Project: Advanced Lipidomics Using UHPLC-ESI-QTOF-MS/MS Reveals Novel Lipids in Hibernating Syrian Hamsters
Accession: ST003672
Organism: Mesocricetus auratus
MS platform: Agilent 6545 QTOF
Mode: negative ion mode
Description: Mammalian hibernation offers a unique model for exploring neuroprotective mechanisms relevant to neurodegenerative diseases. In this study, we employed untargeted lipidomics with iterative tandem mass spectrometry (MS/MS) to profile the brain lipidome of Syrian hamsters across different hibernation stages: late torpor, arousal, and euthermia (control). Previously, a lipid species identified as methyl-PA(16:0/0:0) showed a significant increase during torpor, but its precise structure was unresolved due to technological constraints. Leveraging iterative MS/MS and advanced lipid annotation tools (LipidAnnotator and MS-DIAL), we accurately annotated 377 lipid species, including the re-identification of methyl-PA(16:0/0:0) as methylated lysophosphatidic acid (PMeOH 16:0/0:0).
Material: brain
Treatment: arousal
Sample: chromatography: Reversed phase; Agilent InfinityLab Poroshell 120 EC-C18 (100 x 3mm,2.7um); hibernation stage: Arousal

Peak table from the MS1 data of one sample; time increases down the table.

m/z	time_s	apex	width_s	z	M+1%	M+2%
1117.699	716	3.7e3	3	1	64	-
661.539	716	3.6e3	7	1	48	-
347.010	716	2.1e3	4	-	-	-
524.332	716	2.0e3	16	-	-	-
601.342	716	2.0e3	15	-	-	-
1009.676	716	1.6e3	2	-	-	-
433.317	716	1.1e3	7	-	-	-
481.425	716	4.2e3	34	-	-	-
625.563	716	2.0e3	5	-	-	-
493.338	716	1.9e3	97	-	-	-
809.583	716	1.7e3	21	-	-	-
403.263	716	1.3e3	6	-	-	-
695.630	717	4.8e3	3	1	49	-
553.498	717	4.4e3	3	1	39	-
453.393	717	3.5e3	33	1	36	-
797.563	717	1.8e3	23	-	-	-
354.344	717	1.7e3	14	-	-	-
423.297	717	1.6e3	162	-	-	-
1050.704	717	5.4e3	3	1	55	-
644.597	717	5.3e3	3	1	45	-
765.624	717	5.2e3	6	1	56	-
986.659	717	4.7e3	3	1	59	-
990.682	717	3.1e3	3	1	53	-
983.017	717	2.9e3	3	-	-	-
1110.948	717	2.8e3	2	-	-	-
1072.685	717	2.8e3	4	1	59	-
699.575	717	2.1e3	3	-	-	-
1170.661	717	1.7e3	4	-	-	-
684.612	717	1.6e3	6	-	-	-
776.552	717	1.6e3	3	-	-	-
946.661	717	1.6e3	3	-	-	-
1583.263	717	1.5e3	2	-	-	-
1056.901	718	5.3e3	3	1	67	-
1628.344	718	5.2e3	2	1	109	58
1078.852	718	4.6e3	3	1	69	-
1126.852	718	4.5e3	2	1	65	-
1092.867	718	4.2e3	3	1	69	-
958.649	718	3.8e3	4	1	69	-
1106.881	718	3.7e3	3	1	57	-
1112.837	718	3.6e3	2	1	69	-
1140.867	718	3.4e3	2	1	61	-
932.702	718	3.3e3	3	1	65	-
918.642	718	3.1e3	3	1	60	-
893.671	718	3.1e3	2	-	-	-
1128.673	718	2.8e3	4	1	83	-
910.698	718	2.4e3	4	1	50	88
854.590	718	2.3e3	5	1	59	-
710.627	718	2.2e3	9	-	-	-
1106.691	718	2.0e3	4	1	69	-
1082.916	718	2.0e3	2	1	80	-
918.685	718	1.9e3	3	-	-	-
928.869	718	1.8e3	2	-	-	-
958.717	718	1.7e3	3	-	-	-
727.568	718	1.5e3	5	-	-	-
583.389	718	1.4e3	11	-	-	-
1614.330	718	6.0e3	2	1	95	-
742.574	718	5.1e3	4	1	53	-
695.546	718	3.8e3	21	1	48	-
880.597	718	3.7e3	4	1	59	90
1626.324	718	2.2e3	2	-	-	-
1118.883	718	1.9e3	3	1	77	73
984.740	718	1.7e3	5	-	-	-
673.541	718	1.7e3	5	-	-	-
930.686	718	1.3e3	2	-	-	-
1040.663	718	1.2e3	3	-	-	-
1052.767	719	5.6e3	2	1	68	-
467.409	719	3.7e3	11	1	36	-
1096.932	719	3.5e3	2	1	66	-
930.642	719	3.3e3	6	1	48	-
981.705	719	3.2e3	2	-	-	-
1104.869	719	2.5e3	4	1	79	-
920.681	719	2.4e3	5	1	69	-
1138.854	719	2.4e3	3	1	75	-
1068.902	719	2.3e3	2	-	-	-
1090.854	719	2.1e3	2	-	-	-
857.599	719	2.1e3	3	-	-	-
1152.867	719	1.8e3	2	1	80	-
1124.837	719	1.7e3	2	-	-	-
225.025	719	1.4e3	5	-	-	-
1062.701	719	1.4e3	2	-	-	-
353.341	719	5.2e3	31	-	-	-
957.662	719	3.6e3	4	-	-	-
832.619	719	3.6e3	3	1	66	-
982.674	719	3.3e3	4	1	55	-
667.515	719	2.9e3	16	-	-	-
855.655	719	2.9e3	4	-	-	-
805.594	719	1.9e3	4	-	-	-
1118.695	719	1.6e3	2	-	-	-
223.081	719	1.3e3	43	-	-	-
852.691	720	3.4e3	3	1	64	-
1140.674	720	2.6e3	3	1	53	-
1182.662	720	1.8e3	2	-	-	-
771.456	720	1.5e3	17	-	-	-
1012.647	720	1.5e3	4	-	-	-
1039.666	720	1.4e3	3	-	-	-
1064.675	720	1.2e3	3	-	-	-
888.609	720	3.6e3	4	1	62	45
709.563	720	3.4e3	16	1	47	-
824.614	720	2.7e3	5	-	-	-
495.441	720	2.6e3	35	-	-	-
622.476	720	2.5e3	20	-	-	-
523.472	720	1.7e3	31	-	-	-
970.615	720	1.7e3	3	-	-	-
843.593	720	1.1e3	4	-	-	-
694.481	720	9.7e2	5	-	-	-
970.665	721	5.2e3	2	1	57	-
708.579	721	4.9e3	2	-	-	-
942.635	721	3.7e3	2	-	-	-
594.581	721	1.6e3	2	-	-	-
102.932	721	1.4e3	5	-	-	-
734.594	721	1.4e3	4	-	-	-
1028.767	721	5.8e3	3	1	78	27
667.550	721	4.5e3	5	-	-	-
630.558	721	3.7e3	3	-	-	-
683.593	721	3.5e3	4	1	47	-
899.663	721	3.4e3	2	-	-	-
1056.690	721	3.1e3	2	1	51	-
1008.693	721	2.8e3	3	1	62	-
509.456	721	2.3e3	30	-	-	-
892.598	721	2.1e3	5	-	-	-
682.533	721	2.1e3	9	-	-	-
974.683	721	1.9e3	2	-	-	-
596.541	721	1.8e3	25	-	-	-
713.433	721	1.7e3	23	-	-	-
893.687	721	1.7e3	2	-	-	-
754.655	721	1.6e3	2	-	-	-
1138.691	721	1.4e3	2	-	-	-
866.588	721	1.4e3	3	-	-	-
757.627	721	1.2e3	3	-	-	-
368.360	722	4.4e3	29	-	-	-
337.234	722	4.0e3	366	-	-	-
825.618	722	1.4e3	3	-	-	-
443.258	722	1.3e3	3	-	-	-
730.612	722	1.3e3	3	-	-	-
205.159	722	1.3e3	53	-	-	-
529.274	722	1.2e3	2	-	-	-
794.605	722	1.1e3	2	-	-	-
593.407	722	1.0e3	3	-	-	-
471.282	722	9.4e2	3	-	-	-
858.659	722	5.9e3	3	-	-	-
822.680	722	5.5e3	2	1	54	-
701.603	722	4.9e3	3	1	45	-
365.266	722	4.8e3	266	1	37	-
1010.757	722	4.7e3	2	1	67	-
687.513	722	4.1e3	2	1	48	-
727.619	722	3.7e3	4	1	51	-
382.376	722	3.0e3	23	-	-	-
821.594	722	2.6e3	3	-	-	-
752.601	722	2.6e3	4	-	-	-
693.566	722	1.9e3	3	-	-	-
978.751	722	1.5e3	2	1	81	-
936.674	722	1.1e3	2	-	-	-
483.309	722	1.1e3	5	-	-	-
393.170	722	1.1e3	4	-	-	-
294.179	722	1.0e3	4	-	-	-
524.367	722	1.0e3	4	-	-	-
796.666	723	5.8e3	3	1	51	26
746.591	723	5.3e3	3	1	46	-
642.559	723	4.8e3	3	1	49	37
422.299	723	4.5e3	179	-	-	-
720.577	723	3.7e3	3	1	51	-
700.596	723	3.6e3	3	-	-	-
455.277	723	3.6e3	6	1	34	45
938.690	723	2.7e3	3	-	-	-
725.604	723	2.7e3	3	1	52	-
964.705	723	2.5e3	2	-	-	-
663.514	723	2.4e3	6	1	55	-
551.026	723	2.2e3	4	-	-	-
632.597	723	2.2e3	3	-	-	-
664.621	723	2.2e3	2	-	-	-
674.580	723	2.1e3	3	-	-	-
638.605	723	2.1e3	3	-	-	-
447.269	723	2.0e3	7	-	-	-
606.582	723	1.8e3	2	-	-	-
185.154	723	1.8e3	186	-	-	-
750.585	723	1.8e3	2	-	-	-
910.654	723	1.7e3	6	1	70	-
345.013	723	1.3e3	4	-	-	-
240.968	723	1.2e3	6	-	-	-
359.030	723	1.2e3	4	-	-	-
757.019	723	1.2e3	2	-	-	-
633.364	723	1.1e3	3	-	-	-
1201.716	723	1.0e3	2	-	-	-
662.608	723	5.6e3	3	1	48	-
593.019	723	5.2e3	5	-	-	-
579.516	723	4.9e3	2	1	52	-
699.588	723	4.7e3	3	-	-	-
722.630	723	4.2e3	3	1	55	-
1036.772	723	3.0e3	3	1	79	-
672.570	723	3.0e3	2	-	-	-
675.022	723	2.9e3	5	-	-	-
1119.713	723	2.2e3	2	1	76	-
799.012	723	2.2e3	4	-	-	-
521.273	723	2.0e3	6	-	-	-
143.991	723	1.8e3	4	-	-	-
717.011	723	1.7e3	2	-	-	-
482.428	723	1.6e3	35	-	-	-
841.002	723	1.6e3	3	-	-	-
972.732	723	1.6e3	4	1	80	-
555.348	723	1.5e3	4	-	-	-
831.592	723	1.2e3	5	-	-	-
789.627	723	1.2e3	114	-	-	-
583.380	723	1.2e3	3	-	-	-
676.581	723	1.1e3	2	-	-	-
997.012	723	1.0e3	2	-	-	-
526.989	723	8.8e2	3	-	-	-
621.472	724	6.1e3	24	-	-	-
709.608	724	3.6e3	3	1	53	-
429.013	724	3.0e3	4	-	-	-
331.263	724	2.3e3	3	-	-	-
682.593	724	1.8e3	3	-	-	-
593.550	724	1.8e3	17	-	-	-
441.032	724	1.5e3	4	-	-	-
183.004	724	1.4e3	3	-	-	-
427.017	724	1.3e3	4	-	-	-
1024.758	724	1.2e3	2	-	-	-
157.122	724	1.2e3	38	-	-	-
760.605	724	2.0e3	3	-	-	-
551.503	724	1.9e3	36	-	-	-
844.605	724	1.8e3	24	-	-	-
470.031	724	1.1e3	2	-	-	-
840.691	725	6.2e3	3	1	49	-
1060.686	725	5.5e3	2	1	59	-
293.176	725	5.1e3	399	-	-	-
978.683	725	5.0e3	2	1	46	-
1142.689	725	2.7e3	2	-	-	-
723.577	725	2.7e3	20	-	-	-
605.477	725	2.5e3	22	-	-	-
751.607	725	2.2e3	19	-	-	-
1184.676	725	2.0e3	2	-	-	-
896.603	725	1.5e3	2	-	-	-
974.660	725	4.4e3	2	1	64	-
994.715	725	3.4e3	3	1	67	-
859.685	725	2.3e3	2	-	-	-
900.711	725	2.0e3	3	-	-	-
903.689	725	1.8e3	3	-	-	-
894.609	725	1.7e3	5	-	-	-
960.736	725	1.6e3	2	-	-	-
934.694	725	1.6e3	2	-	-	-
1038.779	725	1.2e3	4	-	-	-
1002.599	726	4.2e3	5	1	51	-
1138.852	726	3.0e3	2	1	66	53
966.687	726	2.6e3	3	1	78	-
730.575	726	2.3e3	3	-	-	-
817.641	726	2.0e3	2	-	-	-
918.692	726	1.8e3	2	-	-	-
1573.276	726	1.8e3	2	-	-	-
812.613	726	1.6e3	3	-	-	-
972.679	726	1.6e3	3	-	-	-
1154.689	726	4.8e3	4	1	74	24
1110.947	726	4.6e3	2	1	67	-
1104.868	726	4.0e3	2	1	77	48
1118.884	726	3.8e3	2	1	62	49
1610.290	726	3.4e3	2	1	92	-
926.706	726	3.2e3	3	1	54	-
1152.868	726	3.0e3	2	1	83	49
1082.917	726	2.9e3	2	1	77	-
1654.360	726	2.9e3	2	1	119	-
1132.899	726	2.6e3	2	-	-	-
984.670	726	2.5e3	3	-	-	-
1166.884	726	2.5e3	2	1	65	-
557.493	726	2.1e3	2	-	-	-
1132.706	726	2.0e3	3	1	72	-
288.029	726	1.9e3	51	-	-	-
786.606	726	1.3e3	3	-	-	-
868.610	726	1.2e3	3	-	-	-
1054.783	727	5.0e3	2	1	61	35
1196.677	727	3.6e3	4	1	55	-
906.602	727	3.4e3	4	1	52	110
944.657	727	3.0e3	4	1	67	-
1114.673	727	1.4e3	3	-	-	-
1174.693	727	1.3e3	3	-	-	-
924.660	727	1.3e3	2	-	-	-
1360.682	727	9.6e2	2	-	-	-
1278.679	727	2.3e3	4	1	60	-
1026.660	727	1.6e3	3	-	-	-
962.757	727	1.4e3	3	1	63	-
303.231	727	1.2e3	4	-	-	-
739.590	727	1.2e3	3	-	-	-
841.569	727	1.2e3	4	-	-	-
501.270	727	9.4e2	11	-	-	-
720.592	727	8.1e2	4	-	-	-
1028.617	728	2.7e3	5	1	57	-
1084.601	728	2.1e3	5	-	-	-
648.285	728	1.4e3	3	-	-	-
639.511	728	4.7e3	3	1	54	41
595.541	728	4.0e3	24	-	-	-
861.678	728	3.6e3	3	-	-	-
287.993	728	3.4e3	159	-	-	-
884.717	728	2.6e3	2	-	-	-
914.685	728	1.4e3	4	-	-	-
691.550	728	1.4e3	4	-	-	-
1110.619	728	1.3e3	3	-	-	-
867.600	728	1.2e3	16	-	-	-
845.611	728	1.0e3	7	-	-	-
884.676	728	9.8e2	3	-	-	-
101.060	728	8.5e2	4	-	-	-
834.657	729	3.1e3	3	1	59	50
798.682	729	2.9e3	2	1	49	-
771.645	729	2.2e3	3	-	-	-
780.641	729	1.1e3	4	-	-	-
457.275	729	1.1e3	4	-	-	-
697.612	729	1.1e3	2	-	-	-
122.968	729	8.7e2	4	-	-	-
695.632	729	2.6e3	6	-	-	-
669.620	729	2.6e3	3	-	-	-
768.670	729	2.2e3	5	1	59	-
744.624	729	1.8e3	3	-	-	-
1004.767	729	1.7e3	2	-	-	-
633.458	729	9.8e2	38	-	-	-
456.281	729	9.2e2	3	-	-	-
868.001	729	8.3e2	2	-	-	-
896.718	730	5.9e3	3	1	57	-
836.694	730	2.1e3	3	-	-	-
568.976	730	1.0e3	3	-	-	-
871.625	730	9.1e2	5	-	-	-
1034.709	730	5.2e3	3	1	70	-
1030.783	730	4.5e3	3	1	69	25
924.675	730	4.0e3	3	1	57	-
158.974	730	3.5e3	6	-	-	-
1056.690	730	2.7e3	3	1	59	-
738.658	730	2.3e3	5	1	56	-
225.025	730	1.3e3	4	-	-	-
701.573	730	1.3e3	5	-	-	-
942.634	730	1.2e3	2	1	68	-
221.153	730	9.8e2	20	-	-	-
1138.695	730	9.1e2	2	-	-	-
353.202	730	8.7e2	3	-	-	-
930.885	731	5.7e3	3	1	58	26
1006.783	731	5.3e3	3	1	69	28
902.853	731	5.2e3	3	1	61	37
728.539	731	4.4e3	3	1	45	-
698.628	731	4.0e3	4	1	61	-
726.540	731	3.4e3	3	1	55	-
981.771	731	2.6e3	2	-	-	-
701.603	731	2.2e3	3	1	54	-
924.804	731	1.6e3	3	-	-	-
974.687	731	1.2e3	4	-	-	-
892.610	731	1.2e3	4	-	-	-
444.983	731	1.2e3	3	-	-	-
725.450	731	8.4e2	5	-	-	-
620.598	731	4.1e3	3	1	52	-
650.609	731	2.8e3	3	-	-	-
130.943	731	2.0e3	4	-	-	-
972.806	731	1.5e3	3	1	79	-
958.789	731	1.5e3	2	1	72	-
674.584	731	1.4e3	2	-	-	-
664.623	731	1.3e3	3	-	-	-
485.002	731	1.0e3	3	-	-	-
688.596	731	1.0e3	2	-	-	-
746.638	732	2.0e3	5	-	-	-
715.617	732	1.8e3	2	-	-	-
720.607	732	1.2e3	3	-	-	-
938.821	732	1.2e3	3	-	-	-
714.610	732	1.1e3	3	-	-	-
665.527	732	1.0e3	5	-	-	-
338.239	732	9.3e2	5	-	-	-
1014.788	732	4.3e3	6	1	68	-
793.655	732	3.8e3	4	1	57	-
745.631	732	2.6e3	4	-	-	-
914.728	732	2.3e3	4	1	66	-
1038.786	732	2.1e3	4	1	63	-
917.703	732	1.9e3	3	1	65	-
742.652	732	1.6e3	6	-	-	-
1156.704	733	4.8e3	3	1	65	25
988.676	733	4.8e3	3	1	65	-
960.643	733	4.4e3	3	1	60	-
1198.692	733	3.4e3	3	1	67	-
908.622	733	2.5e3	3	-	-	-
910.620	733	2.4e3	3	-	-	-
1280.695	733	2.4e3	3	1	72	-
946.673	733	2.2e3	3	1	45	-
1040.802	733	2.2e3	4	1	65	-
1134.722	733	1.9e3	3	1	57	-
1106.882	733	1.7e3	2	-	-	-
240.968	733	1.6e3	89	-	-	-
607.565	733	1.5e3	13	-	-	-
1116.690	733	1.5e3	2	-	-	-
1112.963	733	1.5e3	2	-	-	-
986.688	733	1.3e3	2	-	-	-
913.664	733	1.2e3	2	-	-	-
1084.932	733	1.1e3	2	-	-	-
870.621	733	1.1e3	20	-	-	-
1176.709	733	1.1e3	2	-	-	-
826.632	733	2.2e3	4	1	55	-
1469.947	733	1.7e3	3	1	78	-
810.605	733	1.3e3	3	-	-	-
1362.697	733	1.3e3	2	-	-	-
1028.674	733	1.2e3	2	-	-	-
861.667	733	1.2e3	2	-	-	-
637.416	733	9.6e2	11	-	-	-
1491.929	733	9.4e2	2	-	-	-
900.714	734	6.0e3	3	1	46	22
903.688	734	5.6e3	3	1	54	-
732.649	734	3.7e3	4	1	51	-
982.717	734	3.1e3	3	1	51	-
800.617	734	2.9e3	4	1	60	-
652.598	734	1.9e3	4	-	-	-
885.627	734	1.8e3	2	-	-	-
922.694	734	1.4e3	2	-	-	-
